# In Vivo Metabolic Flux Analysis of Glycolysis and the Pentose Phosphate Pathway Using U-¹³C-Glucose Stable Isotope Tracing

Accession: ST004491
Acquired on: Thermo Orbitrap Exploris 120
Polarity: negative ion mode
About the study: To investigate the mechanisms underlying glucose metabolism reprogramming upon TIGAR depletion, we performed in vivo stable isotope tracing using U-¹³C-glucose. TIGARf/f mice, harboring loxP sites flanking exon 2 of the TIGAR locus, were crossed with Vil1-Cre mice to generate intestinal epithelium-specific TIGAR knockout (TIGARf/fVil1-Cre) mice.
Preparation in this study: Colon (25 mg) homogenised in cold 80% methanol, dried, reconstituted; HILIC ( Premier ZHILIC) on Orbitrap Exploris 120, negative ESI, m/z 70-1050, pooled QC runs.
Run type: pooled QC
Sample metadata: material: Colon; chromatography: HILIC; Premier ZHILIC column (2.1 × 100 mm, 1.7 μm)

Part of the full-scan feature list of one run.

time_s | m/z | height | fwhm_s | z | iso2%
48 | 144.0315 | 1.0e5 | 3 | 1 | 9
48 | 151.0125 | 5.0e4 | 3 | - | -
49 | 118.0159 | 1.7e5 | 5 | 1 | 6
49 | 78.9188 | 7.0e4 | 6 | - | -
49 | 98.9491 | 6.5e4 | 4 | - | -
49 | 103.0176 | 3.4e4 | 4 | - | -
49 | 107.0126 | 3.1e4 | 4 | - | -
49 | 116.9306 | 2.5e4 | 5 | - | -
49 | 87.0451 | 2.5e4 | 22 | - | -
49 | 145.1233 | 2.3e4 | 3 | - | -
49 | 80.0016 | 2.5e5 | 4 | - | -
49 | 135.0424 | 2.3e5 | 4 | 1 | -
49 | 84.9906 | 1.8e5 | 4 | 1 | -
49 | 121.0156 | 1.8e5 | 4 | - | -
49 | 145.0268 | 1.6e5 | 4 | 1 | -
49 | 104.0128 | 1.5e5 | 4 | 1 | 7
49 | 109.0156 | 1.2e5 | 5 | - | -
49 | 136.0264 | 9.4e4 | 4 | - | -
49 | 134.0108 | 8.5e4 | 4 | - | -
49 | 108.0316 | 8.3e4 | 4 | - | -
49 | 79.0176 | 6.3e4 | 4 | - | -
49 | 107.0237 | 5.7e4 | 4 | - | -
49 | 82.0285 | 5.2e4 | 4 | - | -
49 | 106.0284 | 5.1e4 | 4 | - | -
49 | 112.9993 | 5.0e4 | 14 | - | -
49 | 122.0346 | 4.3e4 | 3 | - | -
49 | 99.9257 | 4.1e4 | 8 | - | -
49 | 126.0309 | 3.5e4 | 10 | - | -
49 | 133.0267 | 3.4e4 | 4 | - | -
49 | 131.0238 | 3.1e4 | 4 | - | -
49 | 133.0393 | 3.0e4 | 3 | - | -
49 | 134.0234 | 2.4e4 | 4 | - | -
49 | 130.0285 | 2.0e4 | 4 | - | -
50 | 115.0765 | 1.6e5 | 5 | 1 | -
50 | 80.9168 | 7.0e4 | 2 | - | -
50 | 92.0254 | 5.7e4 | 5 | - | -
50 | 134.0346 | 3.4e4 | 4 | - | -
50 | 137.0105 | 3.0e4 | 12 | - | -
50 | 122.0232 | 2.5e4 | 4 | - | -
50 | 156.0189 | 1.9e4 | 4 | - | -
50 | 92.0128 | 7.6e4 | 3 | - | -
50 | 114.9340 | 7.2e4 | 5 | - | -
50 | 112.0152 | 6.0e4 | 5 | - | -
50 | 126.9050 | 5.2e4 | 21 | - | -
51 | 96.0203 | 1.4e5 | 3 | 1 | -
51 | 146.9083 | 3.9e4 | 3 | - | -
51 | 113.0356 | 2.4e4 | 5 | - | -
51 | 148.9066 | 1.9e4 | 3 | - | -
52 | 101.0608 | 2.1e5 | 17 | - | -
52 | 142.0873 | 3.1e4 | 7 | - | -
53 | 117.9287 | 1.6e5 | 20 | 1 | -
53 | 109.0408 | 6.0e4 | 15 | - | -
53 | 118.9269 | 4.4e4 | 14 | - | -
53 | 114.9341 | 7.5e4 | 7 | - | -
53 | 98.9490 | 6.3e4 | 10 | - | -
53 | 80.9168 | 6.0e4 | 8 | - | -
53 | 137.0356 | 5.7e4 | 3 | 1 | -
53 | 123.9019 | 1.9e4 | 2 | - | -
54 | 74.0247 | 5.4e4 | 8 | 1 | -
54 | 85.0295 | 6.3e4 | 3 | - | -
54 | 152.9863 | 3.0e4 | 3 | - | -
54 | 105.0710 | 2.4e4 | 5 | 1 | -
54 | 134.0071 | 1.9e4 | 3 | - | -
55 | 99.9258 | 3.7e4 | 2 | - | -
55 | 83.0363 | 1.9e4 | 2 | - | -
55 | 119.0363 | 4.2e4 | 4 | 1 | -
55 | 107.0502 | 2.5e4 | 3 | 1 | -
55 | 145.0142 | 2.2e4 | 6 | - | -
56 | 126.0309 | 3.5e4 | 7 | - | -
56 | 119.9470 | 2.8e4 | 13 | - | -
57 | 104.0131 | 5.7e4 | 3 | - | -
57 | 84.9907 | 8.9e4 | 4 | - | -
58 | 157.0870 | 5.6e4 | 17 | - | -
58 | 77.0145 | 3.2e4 | 1 | 1 | -
58 | 115.0037 | 2.8e4 | 11 | - | -
58 | 95.0251 | 1.2e5 | 2 | - | -
58 | 124.0073 | 4.4e4 | 3 | - | -
58 | 92.0254 | 3.1e4 | 3 | - | -
58 | 118.0411 | 2.8e4 | 4 | 1 | -
59 | 121.0156 | 8.0e4 | 3 | - | -
59 | 108.0315 | 3.1e4 | 11 | - | -
59 | 158.9868 | 2.1e4 | 2 | - | -
59 | 125.0357 | 2.8e4 | 4 | - | -
60 | 112.9856 | 1.4e5 | 5 | - | -
60 | 79.9573 | 5.5e4 | 4 | - | -
60 | 76.9700 | 3.5e4 | 7 | - | -
60 | 89.0244 | 1.8e5 | 7 | - | -
60 | 153.9815 | 1.3e5 | 4 | 1 | 5
60 | 130.0873 | 9.3e4 | 17 | - | -
60 | 94.9806 | 9.1e4 | 10 | - | -
60 | 128.0353 | 8.7e4 | 7 | - | -
60 | 74.0247 | 5.4e4 | 2 | - | -
60 | 145.0870 | 4.9e4 | 3 | - | -
60 | 98.0248 | 4.7e4 | 14 | - | -
61 | 85.0295 | 1.0e5 | 9 | - | -
61 | 83.0138 | 9.0e4 | 4 | 1 | 3
61 | 159.0298 | 5.2e4 | 3 | - | -
61 | 154.9473 | 4.7e4 | 12 | - | -
61 | 87.0451 | 3.6e4 | 6 | - | -
61 | 112.9993 | 2.9e4 | 10 | - | -
61 | 115.0765 | 7.9e4 | 4 | - | -
61 | 112.0405 | 2.7e4 | 6 | 1 | -
62 | 80.0016 | 9.9e4 | 5 | - | -
62 | 137.0356 | 4.0e4 | 4 | 1 | -
62 | 127.0037 | 3.5e4 | 5 | - | -
62 | 96.9600 | 3.1e4 | 1 | - | -
63 | 124.9914 | 1.7e5 | 1 | 1 | 5
63 | 129.0193 | 1.2e5 | 4 | 1 | -
63 | 71.0140 | 3.8e4 | 5 | - | -
63 | 82.9460 | 3.6e4 | 2 | - | -
63 | 145.0870 | 1.5e5 | 3 | 1 | -
63 | 149.9866 | 6.4e4 | 4 | - | -
64 | 80.0016 | 9.3e4 | 2 | - | -
64 | 104.0128 | 6.5e4 | 4 | - | -
64 | 139.0764 | 7.2e4 | 2 | 1 | -
65 | 136.8916 | 1.7e5 | 3 | - | -
65 | 114.9341 | 6.8e4 | 3 | - | -
65 | 135.8947 | 6.5e4 | 3 | 1 | 34
65 | 116.9316 | 2.9e4 | 2 | - | -
65 | 115.0401 | 2.2e5 | 4 | 1 | -
65 | 111.0200 | 1.7e5 | 2 | - | -
65 | 156.9965 | 2.9e4 | 3 | - | -
65 | 126.9529 | 2.6e4 | 2 | - | -
66 | 131.0714 | 1.2e5 | 10 | 1 | -
66 | 74.0247 | 5.2e4 | 5 | - | -
66 | 112.9993 | 3.7e4 | 7 | - | -
66 | 137.0104 | 2.3e4 | 7 | - | -
67 | 84.9907 | 1.2e5 | 7 | - | -
67 | 135.0445 | 1.1e5 | 4 | - | -
67 | 145.0268 | 9.8e4 | 12 | - | -
67 | 126.9050 | 6.9e4 | 2 | - | -
67 | 98.9490 | 6.7e4 | 4 | - | -
67 | 136.0264 | 6.4e4 | 8 | - | -
67 | 107.0363 | 6.0e4 | 4 | 1 | -
67 | 92.0128 | 5.4e4 | 3 | 1 | -
67 | 92.0254 | 4.9e4 | 14 | - | -
67 | 150.0421 | 3.6e4 | 44 | - | -
67 | 112.9856 | 1.7e5 | 4 | - | -
67 | 80.9168 | 9.8e4 | 7 | - | -
67 | 128.0717 | 9.3e4 | 4 | 1 | -
67 | 126.0309 | 4.0e4 | 8 | - | -
67 | 110.9757 | 1.9e4 | 6 | - | -
68 | 80.0016 | 1.5e5 | 4 | - | -
68 | 96.0203 | 1.4e5 | 5 | - | -
68 | 121.0156 | 1.2e5 | 7 | - | -
68 | 78.9189 | 9.6e4 | 7 | - | -
68 | 130.0874 | 9.2e4 | 12 | - | -
68 | 89.0244 | 1.8e5 | 9 | - | -
68 | 145.0268 | 1.1e5 | 7 | - | -
68 | 104.0128 | 8.5e4 | 3 | - | -
68 | 109.0156 | 8.1e4 | 4 | - | -
68 | 150.0561 | 6.2e4 | 4 | 1 | -
68 | 124.0074 | 5.9e4 | 10 | - | -
68 | 79.0176 | 4.4e4 | 20 | - | -
68 | 98.0248 | 4.1e4 | 10 | 1 | 6
68 | 101.0608 | 1.9e5 | 13 | - | -
68 | 71.0138 | 9.4e4 | 7 | - | -
68 | 128.9830 | 3.8e4 | 3 | - | -
68 | 100.9880 | 2.8e4 | 3 | - | -
68 | 123.9020 | 2.7e4 | 20 | - | -
68 | 122.0346 | 2.5e4 | 14 | - | -
69 | 71.0139 | 9.4e4 | 5 | 1 | -
69 | 94.9806 | 7.4e4 | 7 | - | -
69 | 101.0244 | 6.1e4 | 4 | 1 | -
69 | 104.0129 | 9.0e4 | 8 | - | -
69 | 132.9002 | 2.8e4 | 13 | - | -
69 | 97.0409 | 2.0e4 | 3 | - | -
70 | 80.9170 | 7.7e4 | 3 | - | -
70 | 99.9258 | 3.6e4 | 10 | - | -
70 | 87.0087 | 6.0e4 | 4 | - | -
71 | 128.0353 | 8.3e4 | 7 | - | -
71 | 84.9511 | 1.1e5 | 1 | - | -
71 | 128.0176 | 5.5e4 | 5 | - | -
71 | 74.0247 | 5.4e4 | 3 | - | -
71 | 125.0245 | 1.9e4 | 4 | - | -
73 | 158.1186 | 2.8e4 | 6 | - | -
73 | 128.0353 | 8.4e4 | 6 | - | -
73 | 119.9470 | 3.3e4 | 14 | - | -
74 | 80.9652 | 7.9e4 | 2 | - | -
74 | 111.0088 | 3.8e4 | 2 | - | -
74 | 84.9907 | 8.6e4 | 5 | - | -
74 | 71.0138 | 6.7e4 | 1 | - | -
74 | 136.0264 | 4.3e4 | 4 | - | -
75 | 133.9917 | 1.9e5 | 3 | 1 | 5
75 | 129.0193 | 1.6e5 | 3 | 1 | -
75 | 85.0295 | 7.6e4 | 19 | - | -
75 | 99.0087 | 6.6e4 | 3 | 1 | -
75 | 111.0089 | 5.8e4 | 2 | - | -
75 | 101.0244 | 5.8e4 | 3 | - | -
75 | 75.0087 | 4.6e4 | 2 | - | -
75 | 83.0138 | 3.1e4 | 5 | 1 | -
75 | 71.0139 | 6.2e4 | 2 | - | -
75 | 116.0717 | 5.6e4 | 7 | - | -
75 | 126.0309 | 4.2e4 | 8 | - | -
76 | 119.9761 | 1.4e5 | 5 | - | -
76 | 99.9258 | 4.3e4 | 5 | - | -
76 | 87.0087 | 4.3e4 | 5 | - | -
76 | 94.0298 | 2.7e4 | 2 | - | -
77 | 145.0268 | 7.5e4 | 3 | - | -
77 | 122.0249 | 6.6e4 | 4 | 1 | -
